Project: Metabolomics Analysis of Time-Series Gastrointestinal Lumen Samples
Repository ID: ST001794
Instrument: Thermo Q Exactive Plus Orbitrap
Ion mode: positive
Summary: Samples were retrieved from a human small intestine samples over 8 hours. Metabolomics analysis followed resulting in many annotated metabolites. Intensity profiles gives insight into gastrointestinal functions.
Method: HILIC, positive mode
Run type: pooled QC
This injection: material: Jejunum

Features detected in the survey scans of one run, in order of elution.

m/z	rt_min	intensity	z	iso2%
214.1469	6.85	6.3e5	-	-
141.1389	6.85	4.8e5	-	-
284.1345	6.85	4.7e5	-	-
495.3804	6.85	3.9e5	-	-
80.9480	6.85	3.1e5	-	-
532.2404	6.85	2.8e5	-	-
384.1659	6.85	2.6e5	-	-
528.3181	6.85	2.2e5	-	-
113.1075	6.85	2.0e6	-	-
162.0553	6.85	1.3e6	1	-
354.1192	6.85	9.7e5	1	-
513.3003	6.85	9.4e5	1	-
88.1122	6.85	5.6e5	-	-
116.1072	6.85	5.4e5	-	-
369.1187	6.85	4.0e5	-	-
393.2241	6.85	3.7e5	-	-
177.0549	6.85	3.6e5	-	-
256.1035	6.85	2.3e5	-	-
129.1025	6.85	2.3e5	-	-
257.1140	6.85	2.2e5	-	-
302.2081	6.86	3.2e5	-	-
336.1925	6.86	2.5e5	-	-
295.1660	6.88	1.9e6	1	-
75.0999	6.89	8.2e5	-	-
711.0711	6.89	3.0e5	-	-
713.0682	6.91	3.1e5	1	92
84.9113	6.91	2.3e5	-	-
145.1087	6.91	2.9e5	-	-
112.0952	6.92	3.2e5	-	-
84.9114	6.93	5.7e5	-	-
300.1562	6.93	3.8e5	-	-
393.2128	6.93	3.6e5	-	-
511.2848	6.93	3.5e5	-	-
366.2033	6.93	2.3e5	-	-
450.1769	6.94	2.2e6	1	-
354.1193	6.94	8.6e5	-	-
400.0916	6.94	4.3e5	-	-
345.2140	6.94	3.8e5	-	-
359.2297	6.94	2.9e5	-	-
399.1771	6.94	1.1e6	1	-
414.1766	6.94	6.9e5	-	-
511.3755	6.94	6.3e5	1	-
495.3803	6.94	2.9e5	-	-
88.0759	6.95	2.5e6	-	-
352.1624	6.95	8.4e5	1	-
88.1123	6.95	6.1e5	-	-
657.4342	6.95	6.0e5	1	-
606.4244	6.95	4.5e5	1	-
122.0967	6.95	4.3e5	-	-
214.1447	6.95	3.9e5	-	-
432.3116	6.96	6.4e5	1	-
612.3757	6.96	2.4e5	-	-
629.4023	6.97	9.4e5	1	-
414.3012	6.97	4.8e5	1	-
450.3226	6.97	3.7e5	1	-
159.0921	6.97	3.1e5	-	-
816.4662	6.97	2.8e5	1	-
249.0617	6.97	2.2e5	-	-
409.1879	6.98	1.2e6	1	-
634.3578	6.98	8.5e5	1	-
160.0972	6.98	6.3e5	-	-
227.0796	6.98	1.3e6	1	-
417.2380	6.98	1.0e6	1	-
115.1232	6.98	1.0e6	-	-
196.1220	6.98	9.9e5	1	-
360.1927	6.98	8.0e5	1	-
235.1299	6.98	6.4e5	-	-
243.0537	6.98	4.6e5	-	-
146.0603	6.98	4.1e5	-	-
416.2319	6.98	2.8e5	-	-
103.0544	6.99	2.3e6	1	-
114.0916	6.99	9.9e5	1	-
194.1088	6.99	9.0e5	-	-
302.1508	6.99	4.5e5	-	-
285.1218	6.99	4.0e5	-	-
211.1354	6.99	2.7e5	-	-
399.2611	6.99	2.4e5	-	-
88.0759	7.00	2.5e6	-	-
113.1076	7.00	1.9e6	-	-
143.0819	7.00	5.5e5	-	-
149.0601	7.00	5.3e5	-	-
131.0495	7.00	4.9e5	-	-
91.0544	7.00	4.0e5	-	-
107.0494	7.00	3.6e5	-	-
418.1748	7.00	3.6e5	1	-
167.0835	7.00	3.2e5	-	-
316.2238	7.00	2.7e5	-	-
631.3965	7.00	2.5e5	-	-
302.2081	7.00	2.5e5	-	-
173.1307	7.01	2.1e6	-	-
77.0387	7.01	1.7e6	1	-
402.2009	7.01	1.4e6	1	-
127.1250	7.01	9.2e5	-	-
144.9825	7.01	6.8e5	-	-
359.2297	7.01	6.1e5	1	-
438.2720	7.01	6.0e5	1	-
425.2759	7.01	4.8e5	1	-
109.0921	7.01	2.6e5	-	-
376.1012	7.01	2.3e5	-	-
136.0761	7.01	2.3e5	-	-
